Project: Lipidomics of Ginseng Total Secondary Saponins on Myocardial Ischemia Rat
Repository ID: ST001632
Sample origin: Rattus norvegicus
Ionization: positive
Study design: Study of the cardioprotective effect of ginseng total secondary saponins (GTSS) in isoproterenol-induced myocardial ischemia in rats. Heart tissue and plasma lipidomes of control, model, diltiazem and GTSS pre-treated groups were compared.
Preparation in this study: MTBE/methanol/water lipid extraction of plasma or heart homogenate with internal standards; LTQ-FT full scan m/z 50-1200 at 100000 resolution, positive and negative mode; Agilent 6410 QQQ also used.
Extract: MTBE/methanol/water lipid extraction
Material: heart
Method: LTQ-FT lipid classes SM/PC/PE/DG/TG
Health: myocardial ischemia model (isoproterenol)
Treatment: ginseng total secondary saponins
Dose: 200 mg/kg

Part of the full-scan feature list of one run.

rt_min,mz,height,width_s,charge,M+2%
13.10,748.621,1.4e5,5,1,-
13.11,828.648,2.8e4,5,-,-
13.13,680.479,1.9e6,4,1,9
13.13,663.453,8.8e5,4,1,8
13.13,723.510,1.6e5,4,1,-
13.13,731.490,1.2e5,4,-,-
13.13,774.637,3.5e4,7,-,-
13.14,799.668,3.8e5,6,1,16
13.19,667.527,2.1e5,4,1,-
13.19,683.499,9.3e4,4,-,-
13.20,662.571,1.9e6,4,1,10
13.20,645.545,1.1e5,4,-,-
13.20,790.631,1.1e5,5,-,-
13.20,946.718,9.7e4,4,1,-
13.22,816.647,2.1e5,5,1,-
13.23,577.519,9.1e4,5,-,-
13.25,612.556,9.8e5,4,1,-
13.25,617.511,1.3e5,4,1,-
13.26,813.683,1.7e6,9,1,12
13.26,638.571,4.0e5,5,1,-
13.26,648.628,6.6e4,6,-,-
13.26,842.662,6.4e4,6,1,-
13.28,787.668,2.0e6,6,1,10
13.28,868.678,6.9e4,5,-,-
13.31,813.629,1.6e4,9,-,-
13.32,576.571,3.9e4,5,-,-
13.34,594.582,1.5e5,5,-,-
13.34,782.569,2.5e4,10,-,-
13.35,646.613,2.2e5,5,1,-
13.35,628.603,4.9e4,5,-,-
13.35,811.603,4.7e4,8,-,-
13.35,648.592,4.1e4,5,-,-
13.35,668.595,4.0e4,5,-,-
13.37,620.597,1.5e5,5,1,-
13.37,649.632,1.5e4,6,-,-
13.38,690.602,6.1e4,5,-,-
13.38,815.703,3.3e4,4,-,-
13.40,789.685,3.4e4,5,-,-
13.42,719.541,2.1e4,15,-,-
13.45,801.683,1.1e6,5,1,13
13.45,823.666,1.1e5,5,1,-
13.46,827.699,1.1e5,6,1,-
13.46,680.582,6.1e4,5,-,-
13.46,400.842,2.6e4,7,-,-
13.48,706.597,3.2e4,5,-,-
13.51,620.561,8.5e4,5,1,-
13.52,744.592,3.9e5,5,1,12
13.52,634.613,1.1e5,6,1,-
13.52,727.565,8.4e4,5,1,-
13.52,656.594,2.0e4,6,-,-
13.54,974.750,9.1e4,6,1,-
13.54,749.547,4.9e4,6,1,-
13.54,765.521,2.8e4,5,-,-
13.55,640.586,2.4e4,5,-,-
13.55,845.681,2.1e4,7,-,-
13.55,645.542,1.9e4,5,-,-
13.57,894.694,2.8e4,5,-,-
13.60,650.644,2.4e4,4,-,-
13.61,841.715,6.1e4,6,1,-
13.61,870.694,4.7e4,5,1,-
13.61,815.730,1.4e4,6,-,-
13.63,407.850,4.6e4,6,2,-
13.63,853.654,2.1e4,5,-,-
13.64,815.699,1.9e6,7,1,13
13.64,837.681,1.5e5,6,1,-
13.66,782.569,1.4e4,9,-,-
13.67,648.628,3.7e5,8,1,10
13.67,622.613,1.9e5,5,1,-
13.67,630.618,8.1e4,8,1,-
13.67,644.594,4.0e4,6,-,-
13.67,604.602,3.8e4,6,-,-
13.67,810.625,1.0e4,6,-,-
13.69,670.610,7.0e4,8,1,-
13.72,844.680,5.4e4,9,1,-
13.72,650.644,2.4e4,9,1,-
13.75,708.613,3.2e4,5,-,-
13.75,682.597,2.2e4,4,-,-
13.77,817.717,1.5e4,5,-,-
13.80,792.554,9.2e3,7,-,-
13.81,627.532,3.5e4,7,-,-
13.81,851.698,1.4e4,8,-,-
13.83,622.576,1.4e5,6,1,-
13.83,829.715,1.3e5,7,1,-
13.83,643.505,3.7e4,6,1,-
13.84,848.631,2.4e4,5,-,-
13.86,636.628,1.8e5,6,1,12
13.86,618.618,4.1e4,6,1,-
13.86,658.610,3.1e4,6,1,-
13.86,849.635,2.1e4,5,-,-
13.86,696.537,9.4e3,9,-,-
13.87,662.644,4.0e4,6,1,-
13.90,846.694,2.0e4,6,-,-
13.92,872.710,1.7e4,8,-,-
13.92,403.233,1.6e4,8,-,-
13.92,425.214,9.3e3,10,-,-
13.92,719.540,8.8e3,7,-,-
14.01,814.577,9.4e4,13,-,-
14.01,632.634,4.8e4,5,-,-
14.03,812.564,3.0e4,9,-,-
14.03,813.739,1.6e4,8,-,-
14.04,795.628,4.9e5,8,1,20
14.04,817.610,2.4e5,10,1,17
14.04,406.327,2.0e5,7,2,-
14.04,406.333,2.6e4,5,-,-
14.04,813.754,2.0e4,8,-,-
14.04,812.410,1.6e4,7,3,-
14.06,812.653,6.8e6,7,1,15
14.06,650.644,2.4e5,8,1,-
14.06,833.584,1.5e5,12,1,-
14.06,927.661,3.7e4,7,-,-
14.06,680.514,2.6e4,26,-,-
14.06,843.730,2.5e4,12,-,-
14.09,863.665,1.2e5,9,1,-
14.09,633.637,2.8e4,6,-,-
14.09,812.750,1.8e4,7,-,-
14.10,840.685,9.2e4,10,1,-
14.10,701.493,6.5e4,18,1,-
14.10,815.580,3.9e4,18,-,-
14.16,815.701,1.2e4,6,-,-
14.23,664.659,3.5e4,8,1,-
14.29,696.537,9.1e3,11,-,-
14.32,441.188,7.4e3,10,-,-
14.38,968.770,1.3e4,10,-,-
14.41,892.738,1.1e4,9,-,-
14.43,816.707,3.2e4,7,1,-
14.43,918.754,1.8e4,13,1,-
14.43,764.675,1.8e4,8,1,-
14.44,944.769,5.1e4,10,1,-
14.44,790.691,2.5e4,7,-,-
14.48,842.722,2.0e4,9,1,-
14.48,915.684,1.3e4,8,-,-
14.49,894.754,1.1e5,8,1,17
14.49,868.738,3.7e4,8,1,-
14.49,899.709,2.1e4,7,-,-
14.51,916.686,1.3e4,5,-,-
14.52,964.899,2.9e4,9,1,-
14.52,810.626,7.6e3,17,-,-
14.63,809.622,2.0e4,29,-,-
14.63,927.661,1.7e4,8,-,-
14.63,970.785,1.6e4,12,1,-
14.65,901.646,4.6e4,8,1,-
14.66,440.358,1.7e4,5,2,-
14.66,696.537,1.3e4,17,-,-
14.68,880.717,9.6e5,8,1,19
14.68,863.691,6.3e4,8,1,-
14.68,885.673,6.1e4,7,1,-
14.68,908.748,4.1e4,6,1,-
14.68,931.728,2.8e4,6,-,-
14.72,786.600,1.5e4,7,-,-
14.75,810.600,2.7e4,6,-,-
14.75,941.699,2.0e4,9,-,-
14.77,920.769,2.0e5,12,1,21
14.77,894.754,7.1e4,13,1,-
14.81,946.785,9.7e4,10,1,24
14.81,792.707,6.3e4,7,1,-
14.83,844.738,2.1e5,10,1,20
14.83,818.722,9.4e4,10,1,-
14.86,898.776,2.0e5,10,-,-
14.88,901.725,4.7e4,7,1,-
14.89,891.683,2.8e4,7,-,-
14.91,896.769,1.2e6,9,1,-
14.91,870.754,5.1e5,11,1,16
14.91,917.699,5.7e4,6,1,-
14.91,899.779,4.6e4,9,-,-
14.91,972.801,3.1e4,10,-,-
14.91,875.710,3.0e4,10,-,-
14.91,924.800,2.9e4,9,-,-
14.91,448.384,2.9e4,7,-,-
14.95,893.772,5.9e4,6,1,-
14.95,870.718,1.7e4,10,-,-
14.97,448.886,1.3e4,6,-,-
14.98,809.622,2.5e4,25,-,-
15.01,949.804,6.1e4,12,-,-
15.09,858.753,5.4e4,8,1,-
15.09,832.738,1.6e4,13,-,-
15.10,884.770,3.7e4,9,1,-
15.12,448.385,8.5e3,6,-,-
15.13,922.785,2.6e5,13,1,22
15.13,918.702,1.6e4,8,-,-
15.17,943.714,2.2e4,11,1,-
15.18,927.741,2.1e4,9,1,-
15.26,948.801,8.8e4,9,-,-
15.27,820.738,2.8e5,7,1,15
15.27,680.515,3.1e4,11,-,-
15.27,950.806,2.5e4,9,-,-
15.29,893.698,7.8e4,15,1,-
15.29,436.385,3.7e4,10,-,-
15.29,851.708,2.6e4,13,-,-
15.30,877.724,7.9e4,13,1,-
15.30,794.722,3.9e4,9,-,-
15.32,872.769,1.9e6,10,1,18
15.32,898.785,1.6e6,11,1,19
15.32,846.754,6.2e5,10,1,15
15.35,903.740,6.9e4,12,1,-
15.35,898.850,1.4e4,6,-,-
15.36,449.392,3.8e4,9,-,-
15.38,927.821,1.9e4,11,-,-
15.38,898.707,1.8e4,5,-,-
15.39,919.715,6.1e4,11,1,-
15.42,599.503,9.4e3,5,-,-
15.47,925.804,1.2e5,18,-,-
15.48,950.816,8.2e4,10,1,-
15.55,782.722,1.3e4,6,-,-
15.56,860.769,8.4e4,9,1,-
15.56,886.785,7.0e4,10,1,17
15.56,834.754,3.8e4,12,1,-
15.58,865.724,1.1e4,6,-,-
15.64,924.801,1.7e5,18,-,-
15.64,926.806,4.4e4,15,-,-
15.64,935.819,4.1e4,8,1,-
15.64,945.730,2.2e4,14,-,-
15.64,929.756,2.2e4,9,1,-
15.65,976.832,2.0e4,16,1,-
15.65,701.493,1.9e4,8,-,-
15.65,808.738,1.5e4,10,-,-
15.67,403.233,1.0e4,6,-,-
15.76,853.725,6.1e4,14,-,-
15.78,822.754,1.7e5,11,1,-
15.78,792.595,1.2e5,15,1,-
15.78,679.511,9.2e4,6,-,-
15.78,869.698,5.9e4,5,-,-
15.78,809.622,5.2e4,7,-,-
15.78,814.577,3.4e4,4,-,-
15.79,848.769,1.3e6,9,1,19
15.79,879.740,1.1e5,15,1,-
15.79,927.820,7.1e4,27,-,-
15.79,875.752,4.7e4,12,-,-
15.79,796.739,4.2e4,5,-,-
15.79,905.678,2.4e4,8,-,-
15.81,877.794,9.1e4,12,-,-
15.82,437.392,6.7e4,9,2,-
15.82,450.400,4.2e4,10,-,-
15.82,424.385,3.0e4,10,-,-
15.82,874.722,2.5e4,8,1,-
15.82,874.842,2.0e4,8,-,-
15.82,900.875,1.5e4,10,-,-
15.84,895.714,6.7e4,17,1,-
15.84,854.728,4.6e4,12,-,-
15.84,874.822,2.4e4,8,-,-
15.87,874.785,2.3e6,11,1,20
15.87,900.800,1.8e6,11,1,16
15.87,921.729,5.1e4,18,-,-
15.87,848.735,3.2e4,10,-,-
15.90,905.756,7.4e4,15,1,-
15.91,922.733,3.7e4,7,-,-
15.94,905.677,1.4e4,6,-,-
15.99,926.816,1.1e5,28,-,-
15.99,952.832,6.1e4,10,1,-
16.05,928.821,1.7e4,17,-,-
16.08,837.773,2.1e4,8,-,-
16.09,810.754,2.0e4,7,-,-
16.09,909.730,1.0e4,7,-,-
16.11,862.785,8.1e4,10,1,17
16.11,893.756,1.3e4,9,-,-
16.11,810.624,8.9e3,16,-,-
16.11,883.715,8.1e3,7,-,-
16.13,888.801,8.5e4,11,1,17
16.13,836.769,2.9e4,10,-,-
16.13,914.816,2.6e4,11,1,-
16.13,867.741,1.5e4,8,-,-
16.14,872.769,7.6e3,7,-,-
16.16,931.772,1.1e4,12,-,-
16.19,701.492,2.3e4,25,-,-
16.19,910.821,9.1e3,8,-,-
16.33,696.537,2.0e4,6,-,-
16.36,929.836,8.1e4,15,-,-
16.36,814.577,3.8e4,23,-,-
16.36,680.514,3.8e4,11,-,-
16.36,924.749,2.8e4,6,-,-
16.36,826.776,2.4e4,13,-,-
16.42,882.760,5.1e4,16,-,-
16.42,855.740,4.8e4,15,1,-
16.42,438.400,3.4e4,11,2,-
16.43,876.800,1.2e6,13,1,18
16.43,902.816,8.7e5,14,1,20
16.43,850.785,6.0e5,13,1,18
16.43,824.769,1.6e5,12,1,-
16.43,871.715,3.0e4,15,-,-
16.43,425.393,1.6e4,7,-,-
16.45,928.832,9.7e4,15,-,-
16.45,930.835,2.3e4,12,-,-
16.46,907.772,6.5e4,10,-,-
16.46,850.751,1.6e4,9,-,-
16.48,897.730,6.5e4,17,1,-
16.49,809.621,2.8e4,24,-,-
16.49,930.849,1.5e4,6,-,-
16.51,881.756,7.8e4,17,-,-
16.51,923.746,5.0e4,17,1,-
16.51,908.776,3.5e4,16,1,-
16.52,814.577,5.9e4,56,1,-
16.52,903.781,2.7e4,9,-,-
16.55,403.232,1.8e4,5,-,-
16.60,954.848,1.9e4,12,1,-
16.60,930.834,8.5e3,5,-,-
16.62,900.801,1.0e4,13,-,-
16.62,810.625,8.0e3,19,-,-
16.66,860.807,1.4e4,9,-,-
16.71,917.836,1.7e4,8,-,-
16.71,874.785,1.5e4,9,1,-
16.71,425.214,1.0e4,12,-,-
16.73,890.816,6.0e4,12,1,19
16.73,864.801,4.0e4,9,1,17
16.73,838.785,1.8e4,8,1,-
16.76,916.832,2.9e4,8,-,-
16.85,425.215,1.1e4,13,-,-
16.99,696.537,1.7e4,13,-,-
16.99,927.661,1.5e4,31,-,-
16.99,702.496,1.5e4,17,-,-
17.01,590.236,7.6e3,6,-,-
17.02,930.848,8.1e4,14,1,30
17.02,926.765,2.2e4,17,-,-
17.02,905.679,1.4e4,7,-,-
17.04,883.772,4.7e4,12,1,-
17.04,900.749,2.3e4,14,-,-
17.04,956.864,1.7e4,17,1,-
17.04,881.825,1.4e4,7,-,-
17.04,810.626,1.3e4,7,-,-
17.06,852.801,1.3e5,13,1,18
17.06,907.841,1.4e4,13,-,-
17.09,878.816,3.7e5,13,1,19
17.09,909.788,4.4e4,13,1,31
17.10,904.832,3.8e5,13,1,18
17.10,857.832,3.8e4,9,1,-
17.10,925.761,3.5e4,15,-,-
17.10,932.868,1.0e4,9,-,-
17.12,899.746,2.9e4,14,-,-
17.12,857.755,1.4e4,16,1,-
17.24,905.679,7.7e3,24,-,-
17.32,862.821,1.3e4,7,1,-
17.37,425.214,1.1e4,22,-,-
17.38,892.832,1.6e4,11,1,-
17.38,918.848,1.2e4,13,1,-
17.38,836.807,8.4e3,9,-,-
17.38,866.817,7.7e3,12,-,-
17.57,803.542,8.8e3,24,-,-
17.72,958.879,2.4e4,11,1,-
17.73,932.863,3.7e4,13,1,20
17.73,985.898,1.2e4,9,-,-
17.75,908.854,1.7e4,10,1,-
17.78,911.803,1.2e4,10,-,-
17.80,984.895,1.3e4,15,-,-
17.81,906.848,7.9e4,12,1,-
17.83,880.832,5.0e4,11,1,-
17.83,702.496,1.6e4,87,-,-
17.83,927.778,1.1e4,7,-,-
17.83,696.537,7.6e3,21,-,-
17.95,425.214,1.7e4,27,-,-
17.97,701.493,4.3e4,65,-,-
18.23,425.214,1.6e4,46,-,-
18.23,429.240,9.9e3,10,-,-
18.48,987.913,8.2e3,13,-,-
18.50,934.879,1.1e4,13,-,-
18.50,1061.962,1.1e4,11,1,-
18.50,961.898,9.6e3,12,-,-
18.55,960.895,1.3e4,14,-,-
18.55,986.910,1.1e4,14,-,-
18.55,935.883,7.3e3,13,-,-
18.61,908.864,1.2e4,12,1,-
18.84,425.214,2.0e4,4,-,-
18.84,590.237,7.8e3,16,-,-
18.84,696.537,7.2e3,32,-,-
18.87,413.266,1.1e4,45,-,-
19.45,441.188,1.3e4,27,-,-
19.77,441.189,1.1e4,21,-,-
19.85,702.496,1.1e4,32,-,-
20.35,429.240,1.2e4,7,-,-
20.74,425.214,1.8e4,21,-,-
20.87,441.188,1.2e4,27,-,-
21.02,413.266,1.2e4,36,-,-
21.28,413.266,1.1e4,14,-,-
21.92,403.232,1.0e4,31,-,-
22.68,413.266,1.1e4,107,-,-
